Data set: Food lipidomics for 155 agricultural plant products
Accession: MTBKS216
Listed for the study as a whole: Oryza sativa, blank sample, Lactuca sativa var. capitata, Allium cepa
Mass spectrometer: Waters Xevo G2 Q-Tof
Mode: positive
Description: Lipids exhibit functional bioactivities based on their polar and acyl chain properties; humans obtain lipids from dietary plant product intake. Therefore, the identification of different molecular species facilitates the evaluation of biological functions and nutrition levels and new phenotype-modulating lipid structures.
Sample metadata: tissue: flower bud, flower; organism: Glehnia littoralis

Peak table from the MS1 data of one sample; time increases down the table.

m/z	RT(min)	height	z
392.291	10.82	9.3e2	-
169.134	10.82	7.9e2	-
1079.001	10.82	5.0e2	-
1128.073	10.82	3.4e2	-
690.470	10.82	4.8e2	-
874.788	10.82	3.5e2	-
151.114	10.82	3.5e2	-
1217.940	10.82	3.0e2	-
1105.001	10.83	5.2e2	-
697.478	10.83	3.3e2	-
1045.933	10.83	2.7e2	-
1003.936	10.83	1.1e3	-
1027.951	10.83	8.9e2	-
427.376	10.83	6.9e2	-
1032.931	10.83	6.9e2	-
782.563	10.83	4.1e2	-
1026.933	10.84	1.3e3	-
954.911	10.84	7.0e2	1
900.785	10.84	6.6e2	-
128.108	10.84	5.2e2	-
155.117	10.84	4.3e2	-
993.935	10.84	2.8e2	-
118.089	10.84	2.6e2	-
158.153	10.84	2.5e2	-
190.957	10.85	9.8e2	-
901.805	10.85	9.4e2	-
718.534	10.85	7.9e2	-
1006.904	10.85	5.3e2	-
1062.967	10.85	3.4e2	-
1005.960	10.85	3.2e2	-
139.121	10.86	3.9e2	-
1018.929	10.86	3.2e2	-
1032.957	10.87	7.8e2	-
1119.032	10.87	3.9e2	-
309.228	10.87	2.9e2	-
1004.950	10.88	8.3e2	-
876.789	10.88	6.1e2	-
279.158	10.88	4.9e2	-
171.150	10.88	3.2e2	-
1093.001	10.88	3.1e2	-
692.536	10.88	2.7e2	-
1063.955	10.88	2.6e2	-
1002.940	10.88	6.3e2	-
878.878	10.88	5.6e2	-
1009.857	10.89	5.7e2	1
450.354	10.89	5.5e2	-
903.836	10.89	4.4e2	-
207.159	10.89	4.2e2	-
690.506	10.90	8.8e2	-
716.513	10.90	5.8e2	-
1105.990	10.90	4.6e2	-
1045.967	10.90	3.5e2	-
993.885	10.92	1.6e3	-
1120.029	10.92	3.1e2	-
142.124	10.92	2.8e2	-
951.904	10.92	2.6e2	-
125.109	10.93	4.9e2	-
995.885	10.93	4.2e2	-
1044.973	10.94	4.7e2	-
1033.958	10.94	3.5e2	-
759.556	10.94	2.5e2	-
1058.964	10.95	9.8e2	1
903.811	10.95	4.7e2	-
167.033	10.95	3.4e2	-
991.927	10.96	1.7e3	-
190.957	10.96	9.0e2	-
1106.022	10.96	7.3e2	1
392.290	10.96	5.2e2	-
690.495	10.97	7.0e2	1
1055.956	10.97	6.5e2	-
1002.940	10.97	5.4e2	-
691.522	10.97	3.9e2	-
1077.975	10.97	2.8e2	-
1017.956	10.98	1.4e3	-
1058.989	10.98	8.0e2	-
392.280	10.98	5.7e2	-
874.767	10.98	3.4e2	-
901.815	10.98	6.8e2	-
130.052	10.98	5.7e2	-
114.092	10.98	5.4e2	-
167.037	10.98	3.8e2	-
129.105	10.99	4.2e2	-
142.126	10.99	2.7e2	-
1015.831	11.00	4.6e2	-
824.775	11.00	2.8e2	-
1057.996	11.01	5.5e2	-
1028.966	11.01	3.6e2	-
129.100	11.02	4.9e2	-
151.122	11.02	4.9e2	-
759.571	11.02	3.2e2	-
139.122	11.03	4.0e2	-
758.551	11.03	3.7e2	-
901.831	11.03	2.8e2	-
1055.972	11.03	1.4e3	-
996.941	11.03	5.1e2	-
718.538	11.03	4.8e2	-
1018.981	11.03	3.7e2	-
167.033	11.03	3.6e2	-
951.915	11.03	3.2e2	-
170.132	11.04	9.8e2	-
